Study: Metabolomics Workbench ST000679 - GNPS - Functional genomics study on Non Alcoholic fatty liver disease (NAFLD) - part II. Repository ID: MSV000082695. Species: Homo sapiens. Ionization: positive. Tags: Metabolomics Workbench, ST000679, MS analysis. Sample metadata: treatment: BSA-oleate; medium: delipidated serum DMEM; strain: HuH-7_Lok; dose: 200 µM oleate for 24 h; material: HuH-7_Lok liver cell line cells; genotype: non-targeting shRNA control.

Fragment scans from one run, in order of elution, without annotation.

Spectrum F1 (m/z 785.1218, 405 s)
125.0003 4
184.0733 100
185.0758 10
760.5906 5
761.5925 4
774.5950 2
782.5699 8
783.1228 5
783.5582 4

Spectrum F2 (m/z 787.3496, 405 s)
86.0972 4
124.9999 10
166.0631 2
184.0732 100
184.8560 2
184.9630 5
185.0755 33
504.3452 2
505.3488 3
522.3550 4
523.3599 5
604.5394 3
785.0953 17

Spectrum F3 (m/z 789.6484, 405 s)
125.0000 3
184.0732 100
185.0764 50
186.0777 36
187.0801 5
787.0880 9

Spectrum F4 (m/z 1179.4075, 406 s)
184.0721 9
760.5800 11
761.5778 8
776.6111 4
783.5591 3
786.6009 100
787.5743 3
787.6141 26
788.5688 3
796.5906 4
809.5699 6
809.6028 3
810.5770 6
810.6161 10
811.6201 3

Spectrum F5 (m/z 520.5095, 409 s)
252.2700 10
256.2648 2
264.2699 98
282.2807 15
490.5016 3
502.5008 13
520.5131 100

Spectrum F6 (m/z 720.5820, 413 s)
184.0724 12
577.5217 10
578.5189 17
579.5256 100

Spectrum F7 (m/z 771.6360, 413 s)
184.0737 4
339.2919 3
340.2929 5
341.2979 5
342.2990 2
627.5356 2
628.5403 24
629.5431 21
630.5464 100

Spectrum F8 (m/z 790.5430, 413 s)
120.9664 1
164.0089 1
184.0729 5
185.0763 3
186.0790 2
187.0807 1
339.2886 1
605.5537 17
627.5405 2
649.5126 20
667.5197 1
745.5667 1
747.4890 7
790.5460 100

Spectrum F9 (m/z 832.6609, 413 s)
184.0732 11
604.5474 4
745.5594 5
774.6034 100
832.6548 26

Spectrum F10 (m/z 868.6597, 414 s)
184.0732 11
683.5984 12
727.5677 16
765.4563 2
808.5009 4
810.6044 100

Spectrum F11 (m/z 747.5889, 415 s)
184.0731 6
604.5385 27
605.5419 22
606.5450 100

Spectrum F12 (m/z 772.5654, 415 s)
184.0715 7
341.2992 1
342.3065 2
343.3113 1
344.3124 1
577.5200 6
603.5340 4
628.5394 2
629.5389 16
630.5438 10
631.5479 42
772.5759 100

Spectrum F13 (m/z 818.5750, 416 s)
184.0725 4
677.5510 96
760.5812 13
818.5762 100

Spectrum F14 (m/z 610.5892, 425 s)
59.0613 12
95.0833 1
135.1129 1
264.2663 2
265.2607 1
310.2415 1
311.2498 4
311.2690 1
312.2612 9
313.2282 1
313.2641 6
313.3007 1
337.2568 1
337.2795 6
338.2708 4
338.2847 4
339.2823 7
340.2926 2
341.3008 2
534.5084 3
573.4908 1
575.4975 27
592.5563 2
592.5804 1
593.5054 7
608.5742 2
610.5859 100

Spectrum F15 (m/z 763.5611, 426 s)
86.0972 3
124.9996 8
184.0727 100
185.0751 44
525.3740 3
580.5398 2
761.1688 14

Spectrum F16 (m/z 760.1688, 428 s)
124.9997 2
184.0732 100
185.0756 6
617.5461 3
618.5526 19
619.5588 25

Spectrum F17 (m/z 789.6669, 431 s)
86.0978 5
124.9997 10
184.0726 100
184.8568 6
184.9613 6
185.0751 39
505.3493 2
524.3707 3
525.3754 6
606.5521 4
787.1024 26

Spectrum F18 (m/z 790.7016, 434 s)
86.0978 3
125.0001 7
184.0731 100
185.0759 56
186.0777 30
525.3735 3
526.3774 2
605.5492 4
788.0997 14

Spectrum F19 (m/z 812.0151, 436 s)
124.9992 3
184.0732 100
793.6611 4
809.0778 2

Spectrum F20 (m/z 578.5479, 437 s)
248.2432 6
250.2528 3
250.2596 2
262.2541 15
264.2679 8
276.2699 30
276.2943 3
280.2583 5
294.2787 5
542.5291 15
542.5574 4
560.5411 100
560.5922 3
561.4676 3
578.5469 33

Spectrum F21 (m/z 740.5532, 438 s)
95.0870 1
107.0839 1
121.0984 1
145.1047 1
159.1192 1
257.2268 1
271.2451 1
280.3001 1
289.2453 1
293.2868 1
349.2727 5
363.2901 25
378.2791 12
392.2975 6
452.3284 1
472.2971 1
486.3001 1
580.5440 1
599.5346 14
599.5789 1
722.5479 2
723.5240 1
740.5601 100

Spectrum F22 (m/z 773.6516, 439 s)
184.0736 4
341.3059 4
342.3093 7
343.3138 5
344.3146 2
629.5525 2
630.5556 25
631.5603 22
632.5620 100

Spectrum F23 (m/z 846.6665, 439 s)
184.0739 11
419.3513 2
705.5854 38
788.6200 100

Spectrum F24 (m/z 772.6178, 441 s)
341.3049 4
342.3091 7
343.3121 4
629.5515 11
630.5554 16
631.5604 100

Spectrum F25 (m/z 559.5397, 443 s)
285.2430 18
286.2459 20
313.2749 19
314.2771 25
523.4750 2
524.4775 100
542.4858 5

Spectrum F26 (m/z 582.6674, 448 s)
59.0626 10
165.0907 2
235.2075 4
270.2438 6
283.2283 6
285.2470 5
298.2747 3
309.2414 15
311.2592 29
313.2743 100
326.2979 2
326.3155 5
337.2785 3
339.2878 8
339.2975 5
463.3962 3
519.4724 8
547.4717 72
549.4865 5
564.5428 4
565.4647 4

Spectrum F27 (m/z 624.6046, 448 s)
59.0623 4
237.2208 5
325.2387 22
326.2775 4
327.2565 3
327.2849 3
339.2876 3
340.2896 3
353.2694 100
381.3015 27
547.4728 48
589.5082 16
607.5038 8
624.6025 17

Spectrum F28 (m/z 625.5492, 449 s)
59.0631 30
121.1024 2
219.2085 3
220.2109 2
237.2244 5
238.2235 3
325.2382 19
326.2402 16
326.3085 3
327.2480 3
327.2849 4
328.2675 2
340.2946 3
341.3033 2
352.1445 2
353.2701 84
354.2741 100
379.2751 2
380.2869 2
381.2972 18
382.3053 31
524.5332 4
547.4594 4
548.4764 76
590.5060 13
607.5766 4
608.4960 12
608.5482 3

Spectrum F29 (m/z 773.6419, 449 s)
184.0734 9
631.5676 12
632.5704 100

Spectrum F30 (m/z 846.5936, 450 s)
184.0731 25
661.6136 15
684.6304 3
705.5844 80
788.6165 100
803.5411 2
843.9540 2

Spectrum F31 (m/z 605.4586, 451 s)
57.0704 1
199.1499 1
205.0429 1
215.1412 1
223.0528 3
241.0650 1
243.1755 1
271.2035 3
279.1147 9
287.0211 1
289.2533 1
297.1322 1
299.2566 1
305.0359 1
325.2651 1
327.2890 1
335.1753 5
339.2857 2
361.0969 1
363.2890 1
493.1917 1
513.4662 1
531.4706 1
549.2501 1
587.4991 7
603.3680 1
603.4706 1
605.4537 100

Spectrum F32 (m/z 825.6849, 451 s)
184.0727 25
642.5557 1
682.5825 2
683.5848 2
684.5913 11
766.5416 2
807.6705 2
823.0459 1
825.6779 100

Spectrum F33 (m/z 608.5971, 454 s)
233.1874 4
261.2191 3
285.2396 8
289.2525 2
309.2442 19
311.2561 10
313.2743 19
326.3074 2
327.0799 3
328.0810 2
335.2475 2
337.2735 5
339.2893 100
341.3058 15
383.1409 5
384.1450 8
439.2115 8
440.2090 18
495.2709 14
496.2707 45
551.3329 7
552.3343 46
573.4885 75
575.4966 2
590.5819 2
591.4856 8
591.5141 5

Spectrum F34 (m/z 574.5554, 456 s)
149.0239 4
205.0832 2
262.2520 16
279.1613 7
280.2617 3
285.2384 4
286.2471 2
287.2511 2
299.2591 11
300.2613 21
301.2628 15
313.2741 8
314.2764 23
315.2801 17
328.2889 4
329.3029 3
343.3164 2
537.4936 5
538.4816 4
539.4919 100
556.5521 6
557.4887 4
557.5179 4
574.5490 82

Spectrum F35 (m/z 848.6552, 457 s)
184.0728 4
421.3680 5
707.5977 100
790.6328 24

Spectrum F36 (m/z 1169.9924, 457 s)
577.4803 17
589.4799 3
603.4869 3
603.5137 3
615.4929 100
1169.9950 23

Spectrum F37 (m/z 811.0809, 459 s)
124.9967 3
146.9813 8
184.0729 35
264.2628 2
382.3492 3
383.3365 2
395.3464 4
626.5879 8
627.5959 100
628.5226 6
628.5939 26
631.6235 3
648.6315 4
649.6350 4
669.5826 50
670.5868 54
670.6136 5
670.6724 4
751.5775 100
752.5072 8
752.5571 10
752.5908 39
787.6985 3
808.0549 3

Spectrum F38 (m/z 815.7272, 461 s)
125.0002 3
184.0734 100
185.0767 36
186.0778 13
630.5551 2
797.6821 9
813.0908 5

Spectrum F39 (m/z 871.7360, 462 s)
184.0734 15
686.6223 4
813.6834 100
871.7304 17

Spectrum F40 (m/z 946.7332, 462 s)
236.2364 8
264.2676 6
574.5847 2
586.5905 9
586.6150 3
604.6025 90
622.6201 20
761.6452 5
766.6463 5
864.6453 25
928.7065 100

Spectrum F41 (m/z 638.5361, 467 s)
312.2629 3
313.2714 5
314.2786 3
337.2737 7
338.2771 15
339.2877 28
340.2938 40
341.2968 25
353.2716 3
364.2945 2
365.3036 4
366.3093 3
367.2892 10
561.4894 2
602.5215 5
603.5273 100
620.5992 4
621.5380 24

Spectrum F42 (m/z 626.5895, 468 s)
325.2739 14
326.2782 26
327.2796 19
328.2956 3
339.2874 16
340.2941 29
341.2957 22
589.5206 3
590.5254 4
591.5278 100
609.5374 11

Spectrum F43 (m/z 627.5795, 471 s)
59.0634 13
212.2113 3
265.2540 3
314.2776 4
326.2775 11
326.2964 2
327.2572 42
328.2574 34
339.2886 10
340.2941 16
341.2989 21
342.3023 10
353.2702 19
354.2746 19
355.2861 10
356.2910 18
381.3050 26
382.3042 40
395.3147 3
522.4543 3
549.4779 6
550.4927 53
590.5239 7
591.5231 6
592.5275 100
610.5245 9

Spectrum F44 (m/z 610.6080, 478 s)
59.0625 2
245.2260 3
309.2391 3
311.2590 40
313.2744 18
326.3033 5
337.2730 10
339.2897 58
341.3087 5
354.3347 5
355.0763 4
574.5770 3
575.5024 100
577.5270 9
592.6006 3
593.5199 5
610.6121 19

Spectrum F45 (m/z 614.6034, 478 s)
312.2618 2
313.2739 33
314.2775 52
315.2805 36
339.2898 26
340.2932 50
341.2964 39
342.3092 2
577.5192 5
578.5237 7
579.5251 100
597.5375 12

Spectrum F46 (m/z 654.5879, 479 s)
59.0625 26
60.0828 4
237.2198 3
238.2254 3
265.2544 3
266.2591 3
313.2744 7
339.2894 7
353.2706 35
354.2723 71
355.2745 54
381.3005 27
382.3024 72
383.3077 59
549.4801 5
575.5122 3
576.5092 11
577.5126 100
636.6184 9
637.3179 5
637.5309 9
652.4761 3

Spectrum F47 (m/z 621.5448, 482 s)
224.2367 3
236.2373 26
237.2406 18
247.2408 2
254.2479 4
255.2492 3
265.2538 6
339.2905 78
529.4978 3
573.5815 3
585.5806 12
602.5909 2
603.5808 100
621.5503 72

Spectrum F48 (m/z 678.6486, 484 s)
59.0630 13
149.1309 3
197.0804 3
263.2394 5
265.2539 5
285.2618 3
286.2631 4
303.2714 5
304.2735 5
339.2918 17
340.2934 27
341.2960 17
353.2690 22
355.2881 4
377.3036 9
378.3073 21
379.2855 74
381.2991 93
407.3163 15
573.4914 3
580.5269 3
601.5187 61
602.5803 5
641.5275 3
643.5583 58
660.6248 7
661.5643 74
678.6506 100

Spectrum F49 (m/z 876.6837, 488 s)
184.0734 8
449.4089 1
577.5204 18
603.5392 6
691.6566 2
735.6300 18
789.6108 1
817.6046 2
817.7075 1
818.6693 17
818.7531 1
839.7000 1
859.7742 1
876.6819 100

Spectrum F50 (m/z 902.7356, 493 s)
184.0730 7
603.5350 64
815.7022 6
844.6814 100

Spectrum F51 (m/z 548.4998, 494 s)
107.0487 12
121.0661 2
149.0589 30
163.1107 5
167.0684 22
205.1212 4
219.1756 3
419.3507 65
475.4182 97
531.4764 13
548.5061 100
